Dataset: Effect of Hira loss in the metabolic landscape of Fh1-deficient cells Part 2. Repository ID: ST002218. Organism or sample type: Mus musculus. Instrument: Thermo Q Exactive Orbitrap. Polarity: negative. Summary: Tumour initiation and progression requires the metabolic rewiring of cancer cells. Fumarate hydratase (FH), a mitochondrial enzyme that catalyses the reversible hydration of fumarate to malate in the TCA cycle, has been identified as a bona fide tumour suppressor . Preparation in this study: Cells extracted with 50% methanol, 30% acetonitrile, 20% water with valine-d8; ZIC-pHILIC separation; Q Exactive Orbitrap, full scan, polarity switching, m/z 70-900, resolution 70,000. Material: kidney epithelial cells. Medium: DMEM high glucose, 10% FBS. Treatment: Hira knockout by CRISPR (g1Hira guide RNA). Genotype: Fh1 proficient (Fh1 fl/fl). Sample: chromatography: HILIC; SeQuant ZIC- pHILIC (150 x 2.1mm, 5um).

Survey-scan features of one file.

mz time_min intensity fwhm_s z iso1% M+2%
74.994 20.26 8.7e4 167 - - -
156.949 20.28 9.2e4 98 - - -
128.035 20.34 8.6e5 8 - - -
117.019 20.37 4.4e5 8 - - -
176.942 20.41 7.8e4 120 - - -
156.943 20.43 1.7e5 149 - - -
172.970 20.45 1.2e5 148 - - -
117.019 20.47 4.3e5 10 - - -
120.972 20.47 2.3e5 171 - - -
98.025 20.49 7.1e5 5 - - -
87.009 20.51 4.2e5 109 - - -
118.009 20.51 7.9e4 182 - - -
128.035 20.56 9.0e5 23 - - -
122.036 20.56 7.0e4 13 - - -
191.020 20.64 3.2e5 96 - - -
109.041 20.66 2.8e5 64 - - -
106.041 20.66 2.2e5 23 - - -
148.052 20.66 8.4e4 13 - - -
107.025 20.66 7.4e4 24 - - -
110.036 20.66 6.8e4 27 - - -
85.030 20.71 4.3e5 55 - - -
101.024 20.71 3.8e5 141 - - -
111.009 20.71 6.7e4 133 - - -
98.025 20.73 7.6e5 13 - - -
125.036 20.73 8.6e4 65 - - -
117.019 20.77 4.7e5 13 - - -
102.056 20.77 2.9e5 222 - - -
114.952 20.77 9.9e4 137 - - -
121.051 20.77 7.5e4 197 - - -
98.025 20.79 7.6e5 6 - - -
87.009 20.83 3.9e5 8 - - -
136.052 20.88 8.2e4 10 - - -
96.009 20.90 2.9e5 36 - - -
83.025 20.90 1.8e5 11 - - -
89.025 20.92 8.8e5 190 - - -
74.991 20.92 1.8e5 103 - - -
87.009 20.96 4.1e5 20 - - -
129.056 20.96 3.8e5 53 - - -
98.025 20.98 7.4e5 9 - - -
132.057 21.02 7.0e4 14 - - -
128.035 21.05 8.6e5 11 - - -
73.030 21.07 6.9e5 16 - - -
194.952 21.07 1.2e5 159 - - -
142.051 21.13 1.1e5 315 - - -
117.019 21.17 4.8e5 23 - - -
292.192 21.17 8.0e4 17 - - -
98.025 21.19 7.7e5 11 - - -
235.122 21.19 1.7e5 20 1 19 -
80.917 21.21 1.8e5 32 - - -
128.035 21.28 9.3e5 18 - - -
117.019 21.28 4.6e5 16 - - -
87.009 21.28 4.2e5 6 - - -
250.948 21.28 7.2e4 112 - - -
96.970 21.36 9.3e5 22 - - -
98.025 21.36 7.5e5 13 - - -
89.025 21.38 8.2e5 29 - - -
128.035 21.43 9.3e5 13 - - -
83.025 21.43 8.6e4 13 - - -
80.917 21.47 2.1e5 14 - - -
87.009 21.49 4.3e5 11 - - -
254.919 21.49 7.0e4 130 - - -
73.030 21.55 7.0e5 13 - - -
80.965 21.55 2.6e5 148 - - -
146.966 21.55 8.6e4 49 - - -
117.019 21.60 4.9e5 5 - - -
106.041 21.62 4.2e5 6 - - -
80.917 21.66 2.0e5 52 - - -
117.019 21.75 5.2e5 9 - - -
73.030 21.79 7.2e5 9 - - -
117.019 21.87 4.9e5 6 - - -
96.970 21.89 8.2e5 139 - - -
98.025 21.89 7.6e5 32 - - -
87.009 21.92 4.3e5 40 - - -
112.052 21.92 3.1e5 156 - - -
91.040 21.92 2.7e5 10 - - -
219.164 21.94 1.0e5 265 - - -
117.019 22.13 5.4e5 15 - - -
106.041 22.13 1.6e5 14 - - -
132.057 22.13 6.7e4 6 - - -
73.030 22.17 7.4e5 41 - - -
83.025 22.17 1.0e5 5 - - -
91.040 22.32 2.6e5 25 - - -
98.025 22.36 7.1e5 11 - - -
117.019 22.36 5.0e5 15 - - -
94.993 22.38 3.0e5 11 - - -
80.965 22.40 2.7e5 45 - - -
87.009 22.43 4.5e5 19 - - -
106.041 22.43 1.2e5 14 - - -
102.056 22.45 2.8e5 185 - - -
429.184 22.45 1.7e5 47 1 34 -
98.025 22.53 7.0e5 13 - - -
117.019 22.60 4.9e5 36 - - -
91.040 22.62 2.6e5 13 - - -
98.025 22.64 6.9e5 4 - - -
73.030 22.70 7.4e5 18 - - -
98.025 22.72 7.0e5 22 - - -
85.030 22.72 4.6e5 23 - - -
101.025 22.72 3.1e5 74 - - -
87.009 22.79 4.0e5 24 - - -
91.040 22.81 2.6e5 14 - - -
80.965 22.83 2.6e5 14 - - -
106.041 22.85 1.1e5 13 - - -
112.052 22.87 3.3e5 51 1 6 -
83.025 22.91 7.0e4 13 - - -
166.051 22.93 1.2e5 294 - - -
73.030 23.00 7.9e5 8 - - -
85.030 23.00 4.6e5 11 - - -
98.025 23.02 6.8e5 8 - - -
106.041 23.02 8.1e4 10 - - -
117.019 23.04 4.8e5 17 - - -
73.030 23.13 7.3e5 4 - - -
194.906 23.13 1.2e5 25 - - -
80.965 23.23 3.2e5 56 - - -
98.025 23.25 7.0e5 18 - - -
73.030 23.40 7.5e5 27 - - -
103.999 23.40 2.0e5 65 - - -
117.019 23.42 5.0e5 20 - - -
85.030 23.42 4.6e5 23 - - -
91.040 23.47 2.7e5 101 - - -
142.051 23.51 7.4e4 8 - - -
98.025 23.59 6.9e5 6 - - -
106.041 23.59 1.5e5 10 - - -
83.025 23.59 8.3e4 18 - - -
101.064 23.61 6.8e4 28 - - -
118.051 23.66 2.1e5 413 - - -
117.019 23.72 5.2e5 10 - - -
134.047 23.85 2.4e5 485 - - -
117.019 23.87 4.4e5 6 - - -
85.030 23.91 4.7e5 34 - - -
117.019 23.93 4.6e5 9 - - -
98.025 24.02 7.1e5 13 - - -
87.009 24.04 4.2e5 61 - - -
73.030 24.06 7.6e5 19 - - -
96.970 24.06 5.9e5 47 - - -
128.035 24.08 9.0e5 9 - - -
101.024 24.08 2.9e5 34 - - -
106.041 24.12 1.9e5 8 - - -
117.019 24.27 4.5e5 33 - - -
128.035 24.29 9.3e5 13 - - -
103.999 24.29 2.6e5 56 - - -
134.047 24.29 2.5e5 36 - - -
112.052 24.32 4.2e5 97 - - -
73.030 24.38 8.0e5 27 - - -
128.035 24.44 9.0e5 24 - - -
101.024 24.51 2.7e5 23 - - -
106.041 24.51 2.0e5 11 - - -
83.025 24.51 1.3e5 5 - - -
96.009 24.72 3.1e5 241 - - -
98.025 24.76 6.2e5 11 - - -
112.052 24.76 4.2e5 11 - - -
83.025 24.84 7.6e4 13 - - -
